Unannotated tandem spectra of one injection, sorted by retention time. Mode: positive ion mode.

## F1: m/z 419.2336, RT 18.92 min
125.005[6],163.040[9],181.073[4],239.251[7],283.324[12],295.304[4],363.268[100]

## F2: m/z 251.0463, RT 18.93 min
96.110[4],127.155[3],129.069[2],134.146[9],137.166[3],151.168[3],163.170[4],175.101[10],177.173[10],191.085[4],191.993[5],193.225[7],205.174[3],215.226[7],233.260[100]

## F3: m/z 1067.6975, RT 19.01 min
104.107[19],125.000[2],184.073[100],478.329[4],496.339[20],572.370[4]

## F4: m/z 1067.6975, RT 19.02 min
478.458[12],496.434[71],510.466[7],554.474[11],572.490[100],586.519[5],675.591[43],679.578[6],1008.801[2]

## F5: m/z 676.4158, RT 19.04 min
184.055[100],184.834[4],478.428[5],491.456[3],496.507[3],522.473[19],535.397[3],569.287[2],617.506[3],632.548[9],658.528[65],659.564[3],667.413[16],668.189[6]

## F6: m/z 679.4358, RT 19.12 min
90.019[6],117.091[6],131.070[4],133.086[19],134.089[3],161.096[5],177.112[5],184.073[66],185.076[4],205.122[5],219.137[3],247.204[4],249.148[4],291.231[7],292.235[7],441.339[6],529.392[12],679.438[100]

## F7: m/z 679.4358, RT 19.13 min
184.046[50],296.173[50],297.237[28],384.355[23],428.398[28],441.433[44],472.392[30],516.530[38],529.439[98],532.471[28],546.461[21],573.503[23],589.498[41],604.368[23],617.525[23],648.559[26],662.507[78],663.537[100]

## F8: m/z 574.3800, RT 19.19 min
104.107[8],184.073[100],185.077[32],186.077[19],262.050[11],556.364[3]

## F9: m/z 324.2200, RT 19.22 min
154.131[4],183.142[2],212.208[2],226.189[2],240.267[3],264.251[5],265.313[8],266.238[4],268.221[6],271.315[3],278.257[7],279.205[100],282.341[3],288.329[5],289.259[6],296.367[13],306.286[43],307.299[82]

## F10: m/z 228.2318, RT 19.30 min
110.089[3],130.019[3],149.849[3],150.855[4],154.130[6],168.162[14],169.183[10],172.217[6],175.202[36],180.970[10],185.153[5],186.165[15],193.239[50],200.249[10],201.238[3],210.215[69],211.258[100]

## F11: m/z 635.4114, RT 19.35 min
239.232[9],252.208[10],296.273[25],310.291[9],340.320[25],383.323[8],396.380[12],427.446[13],440.467[9],441.460[17],471.413[33],484.491[44],501.452[9],544.523[12],559.456[13],572.552[11],618.572[100],626.589[10]

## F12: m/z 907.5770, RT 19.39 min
313.319[11],436.361[20],454.379[100],889.574[3]

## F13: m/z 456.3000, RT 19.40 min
109.101[2],121.065[5],133.086[2],155.010[3],165.090[7],227.127[12],282.277[2],284.286[3],313.274[31],314.277[19],315.280[100]

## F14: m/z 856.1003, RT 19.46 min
340.051[22],436.087[4],437.534[4],482.104[100],500.103[3],670.584[3],671.644[4],754.400[2],796.223[3],797.551[3],820.618[3],824.801[2],837.753[16],838.831[100],839.805[17]

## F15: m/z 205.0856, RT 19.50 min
96.055[61],107.892[59],149.133[100],161.834[56]

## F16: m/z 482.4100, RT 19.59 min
227.117[10],231.164[14],374.076[32],380.294[50],464.246[38],465.532[100]

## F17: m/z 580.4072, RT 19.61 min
184.107[40],364.338[9],439.396[3],522.443[100],523.082[5],562.504[7],563.508[4]

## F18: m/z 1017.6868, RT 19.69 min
104.107[66],184.073[100],258.110[3],478.329[10],496.339[50],504.344[10],522.355[51]

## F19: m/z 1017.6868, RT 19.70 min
478.463[13],496.458[88],504.445[14],510.484[7],522.483[100],536.480[7],599.573[37],625.573[38],958.758[2],999.839[3]

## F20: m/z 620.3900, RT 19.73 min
184.049[100],184.799[2],479.416[5],560.376[14],602.493[7],603.508[6]

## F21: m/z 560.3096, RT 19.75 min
364.297[3],388.309[2],501.324[100],504.429[6],541.508[2],542.421[9],543.426[11]

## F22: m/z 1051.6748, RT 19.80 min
421.397[5],431.718[3],504.484[9],508.450[12],522.490[100],526.538[29],789.385[3],861.774[5],878.407[3],921.834[5],973.883[5],989.050[3],992.781[11],993.560[3],1008.992[3],1019.233[3],1021.661[3],1033.810[23]

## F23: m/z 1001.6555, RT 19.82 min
476.452[36],506.420[19],522.521[34],544.551[27],548.397[41],581.336[22],615.665[14],671.709[14],752.305[18],779.485[16],789.723[21],878.229[23],898.213[16],921.265[23],943.207[29],967.883[19],969.683[16],983.745[100]

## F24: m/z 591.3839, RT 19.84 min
133.086[72],161.096[18],175.112[20],177.112[21],193.122[14],205.122[22],219.138[32],233.154[15],237.149[14],249.149[27],263.164[32],291.232[23],334.250[19],440.337[28],443.264[34],457.280[27],499.327[14],591.387[100]

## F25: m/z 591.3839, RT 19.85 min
208.204[10],239.178[19],296.286[58],334.342[13],339.287[10],383.416[19],410.411[10],427.395[57],440.440[100],443.407[11],457.391[17],484.522[11],485.494[33],500.560[18],515.500[56],528.520[23],573.588[15],574.548[53]

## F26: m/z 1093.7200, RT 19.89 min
104.107[67],125.000[2],184.073[100],258.110[3],504.344[9],522.355[42],554.361[9],572.371[41]

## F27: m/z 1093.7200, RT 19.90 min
504.460[11],522.426[69],523.077[2],536.469[6],554.488[13],572.464[100],586.506[6],625.547[28],675.584[33]

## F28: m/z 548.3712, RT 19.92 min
184.119[88],185.039[3],443.350[5],461.372[3],530.469[100],531.555[3]

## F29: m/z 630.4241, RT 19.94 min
184.108[11],385.355[10],390.361[10],489.490[24],518.523[14],532.448[9],545.504[22],554.560[14],558.454[6],570.703[9],571.506[28],572.466[77],586.753[7],594.466[9],595.526[10],598.557[11],612.472[100],613.582[74]

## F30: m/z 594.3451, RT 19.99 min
104.107[33],146.982[7],184.073[100],389.305[2],535.279[62]

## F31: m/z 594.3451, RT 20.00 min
184.054[81],453.443[3],535.359[100],536.034[6],576.465[9],577.478[6]

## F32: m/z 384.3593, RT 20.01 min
163.192[3],184.193[6],214.212[3],223.190[3],227.127[28],248.226[6],314.225[2],321.283[5],326.223[9],328.402[4],338.281[5],339.299[24],343.188[3],348.287[8],349.345[5],352.088[3],366.321[100],367.277[62]

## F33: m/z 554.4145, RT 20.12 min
255.270[19],495.413[12],496.439[8],509.528[10],536.788[11],537.507[100]

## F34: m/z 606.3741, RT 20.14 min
184.101[100],390.346[3],465.397[8],508.466[2],519.441[2],588.492[13],589.531[4]

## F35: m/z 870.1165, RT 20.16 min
340.021[11],495.287[2],496.148[100],514.149[3],811.603[3],834.675[3],851.722[8],852.892[38]

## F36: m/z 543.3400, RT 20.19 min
184.199[6],484.448[2],485.390[100],513.237[2],525.463[13],526.463[19],535.032[8]

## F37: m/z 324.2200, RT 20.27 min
102.881[69],223.744[80],237.140[75],265.736[100],282.281[89],283.081[77],298.092[79],310.346[74]

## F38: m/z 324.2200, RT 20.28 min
91.072[7],109.130[4],128.117[3],131.175[3],142.140[7],161.180[3],175.132[11],212.202[4],226.829[3],231.208[4],241.105[8],278.142[2],282.271[8],288.154[5],289.288[14],306.328[100],307.266[38]

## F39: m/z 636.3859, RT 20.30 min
184.052[100],185.068[21],452.498[3],483.463[5],496.499[2],579.554[2],581.451[3],619.500[21],620.614[4],628.885[6]

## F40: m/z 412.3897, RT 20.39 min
123.066[4],269.107[8],314.269[7],348.278[9],349.392[22],352.386[12],353.365[10],354.386[11],357.264[5],359.383[6],366.394[7],367.372[17],376.418[8],377.332[8],380.326[8],381.467[4],394.411[100],395.349[85]

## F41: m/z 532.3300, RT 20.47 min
389.376[6],390.365[6],391.373[31],471.384[5],473.334[10],489.397[2],512.451[3],513.607[2],514.406[100]

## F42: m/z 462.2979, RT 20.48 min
155.080[2],265.292[8],308.354[16],419.282[100],419.955[5],427.323[3],444.398[38],445.326[12]

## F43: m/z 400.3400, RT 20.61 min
85.104[10],239.299[12],255.295[2],311.344[3],341.381[100],342.375[10],355.429[2],382.453[12]

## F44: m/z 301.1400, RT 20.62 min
121.137[5],123.167[4],133.110[12],149.152[8],189.220[18],215.218[4],217.219[42],217.990[4],227.260[7],231.250[8],245.145[23],255.261[7],256.910[4],259.324[12],264.145[7],273.316[9],283.321[100],284.318[10]

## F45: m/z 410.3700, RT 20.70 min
252.200[5],279.261[8],280.309[9],289.282[4],293.362[4],294.209[8],308.305[8],320.915[5],322.129[6],336.344[6],350.273[7],352.376[100],365.354[8],374.371[8],375.461[5],391.448[6],392.354[62],393.332[35]

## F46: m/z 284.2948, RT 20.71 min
71.083[5],81.110[13],89.036[3],109.019[16],123.117[8],137.175[10],165.190[5],184.102[4],185.152[4],224.229[3],226.262[5],228.066[4],238.103[6],248.256[10],252.253[4],254.292[70],266.262[100],267.279[42]

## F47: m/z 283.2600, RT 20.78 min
89.059[5],95.098[8],123.093[11],133.051[12],135.109[6],137.089[12],141.155[4],149.153[7],170.996[4],177.184[15],181.172[6],199.194[6],225.159[6],237.295[10],241.204[5],247.256[36],264.331[4],265.290[100]

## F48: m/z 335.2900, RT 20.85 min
109.120[13],123.117[14],137.100[9],151.167[9],165.142[8],179.196[12],193.196[8],207.206[6],209.229[6],221.228[6],223.201[7],235.241[7],237.219[9],251.308[9],265.241[11],279.231[11],299.349[21],317.331[100]

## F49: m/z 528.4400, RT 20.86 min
90.063[22],91.064[9],117.091[7],120.966[10],133.086[100],134.089[45],135.090[14],164.008[22],177.112[25],178.115[18],179.116[8],272.266[7],328.205[11],329.207[13],365.305[21],387.288[14],485.263[26],511.411[19]

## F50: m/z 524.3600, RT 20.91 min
184.113[14],185.110[4],186.141[3],339.402[2],365.377[3],366.420[5],421.501[2],463.330[8],479.511[5],481.392[3],504.479[2],506.495[100],507.533[7]

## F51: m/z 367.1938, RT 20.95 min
109.110[4],123.099[5],169.148[4],207.121[3],241.215[3],245.237[4],255.272[3],283.279[4],293.277[4],307.290[22],308.338[7],311.136[10],323.381[4],325.378[3],331.349[12],335.314[4],349.365[100],350.327[14]

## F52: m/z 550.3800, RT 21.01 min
104.107[54],105.110[16],106.111[2],184.073[100],185.077[36],186.077[22],507.246[2],532.366[13],550.378[45]

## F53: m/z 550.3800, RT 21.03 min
184.076[15],185.067[5],186.076[3],530.488[4],531.478[13],532.456[100],533.318[4]

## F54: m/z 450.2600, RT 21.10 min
237.265[6],255.254[8],348.285[100],349.298[9],355.346[6],366.282[99],367.376[6],390.442[7],391.443[6],392.390[8],404.423[7],405.395[42],414.387[6],415.350[6],418.331[39],431.514[10],432.443[68],433.445[39]

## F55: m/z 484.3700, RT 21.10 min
104.107[100],105.110[35],106.111[5],125.000[8],184.073[24],185.076[11],186.077[10],484.365[11]

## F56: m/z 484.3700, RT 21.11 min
104.108[37],105.097[14],466.490[13],467.490[100]

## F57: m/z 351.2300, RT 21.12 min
282.242[2],299.138[2],315.368[3],333.353[36],335.374[100]

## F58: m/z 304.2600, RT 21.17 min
163.209[2],189.200[5],203.202[8],234.296[2],259.268[3],269.296[18],286.353[24],287.247[100],287.908[7]

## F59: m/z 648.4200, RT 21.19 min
184.048[100],185.124[3],463.426[5],507.456[3],522.444[18],590.561[2],598.479[3],616.441[2],630.541[20],631.531[9]

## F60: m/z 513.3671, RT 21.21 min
138.177[12],154.079[4],171.127[7],184.093[5],185.118[4],186.068[3],187.124[100],327.276[5],450.449[4],453.512[4],455.489[6],467.472[4],468.529[8],481.445[3],493.491[5],495.413[75],496.467[25],504.804[3]

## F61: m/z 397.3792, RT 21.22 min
187.222[5],267.273[4],271.223[14],285.224[5],293.296[5],299.353[4],337.331[17],339.402[12],341.214[6],351.386[12],352.377[46],353.418[5],354.811[5],361.396[10],365.381[4],369.425[11],379.344[100],380.342[25]

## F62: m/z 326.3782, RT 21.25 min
298.310[27],326.378[100]

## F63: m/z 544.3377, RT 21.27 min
184.116[23],485.407[100],486.662[2],501.403[4],526.475[81],527.515[4]

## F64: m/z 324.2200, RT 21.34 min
111.090[3],141.133[3],179.163[4],184.153[3],254.309[9],264.287[8],267.050[3],268.307[6],278.347[11],279.240[100],280.250[4],282.344[22],287.145[3],288.308[5],296.326[18],296.969[4],306.315[81],307.329[67]

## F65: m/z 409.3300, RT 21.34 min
111.117[5],123.117[6],151.075[23],165.091[23],177.091[17],179.106[16],181.085[8],191.106[11],195.102[5],205.122[8],219.138[7],233.153[6],247.169[6],261.184[5],373.310[6],373.358[16],390.357[7],391.367[100]

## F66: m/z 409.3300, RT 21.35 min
151.155[4],165.129[17],179.118[10],251.159[19],265.184[22],275.230[5],279.224[32],289.237[5],293.225[42],303.309[6],307.270[43],321.281[37],335.265[28],349.331[6],373.377[13],390.348[5],391.402[100],392.389[12]

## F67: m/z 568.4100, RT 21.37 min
184.067[17],369.334[2],427.374[3],445.402[2],465.565[8],481.387[3],505.474[3],507.249[3],509.400[10],510.490[100],523.596[6],525.409[4],533.589[3],550.444[88],551.571[23],560.286[5]

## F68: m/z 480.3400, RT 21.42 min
104.124[11],181.021[5],201.199[2],240.127[10],339.327[37],419.397[4],462.409[100],463.356[5]

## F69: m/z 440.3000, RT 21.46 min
266.284[65],267.287[37],268.291[100],284.294[20],285.298[14],286.301[41],365.265[4],366.267[15],422.293[21],440.303[17]

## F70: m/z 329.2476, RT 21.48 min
161.157[8],175.206[10],201.232[11],207.193[10],215.246[14],219.227[7],227.238[9],241.284[7],247.302[8],253.188[8],255.258[11],259.288[9],269.283[19],273.267[11],293.324[28],297.253[9],311.362[100],312.307[9]

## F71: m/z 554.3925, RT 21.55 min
327.220[4],341.363[5],413.367[10],431.384[4],441.497[4],491.564[10],493.531[4],494.439[15],495.466[12],496.442[100],509.506[18],510.576[4],511.399[5],518.524[5],519.494[7],522.592[3],536.542[55],537.513[54]

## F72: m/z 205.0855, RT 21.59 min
106.949[70],121.100[88],151.150[72],163.968[100],171.065[58]

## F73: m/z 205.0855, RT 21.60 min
135.006[6],149.078[100],159.119[6],163.135[2],164.135[14],169.180[4]

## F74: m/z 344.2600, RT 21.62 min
180.129[2],184.162[2],185.177[2],187.037[2],220.890[4],263.217[2],267.293[3],281.281[3],284.336[4],285.349[3],299.194[14],309.331[13],312.339[3],326.348[43],327.275[100],327.907[4]

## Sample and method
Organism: Mus musculus; MERS coronavirus
MS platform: LTQ Orbitrap Velos
Material: lung
Treatment: icMERS-CoV MA1 infection, 5x10^6 pfu
Method: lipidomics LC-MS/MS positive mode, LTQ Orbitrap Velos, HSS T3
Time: day 4
Dose: 5x10^6 pfu
Strain: C57BL/6J-hDPP4
Title: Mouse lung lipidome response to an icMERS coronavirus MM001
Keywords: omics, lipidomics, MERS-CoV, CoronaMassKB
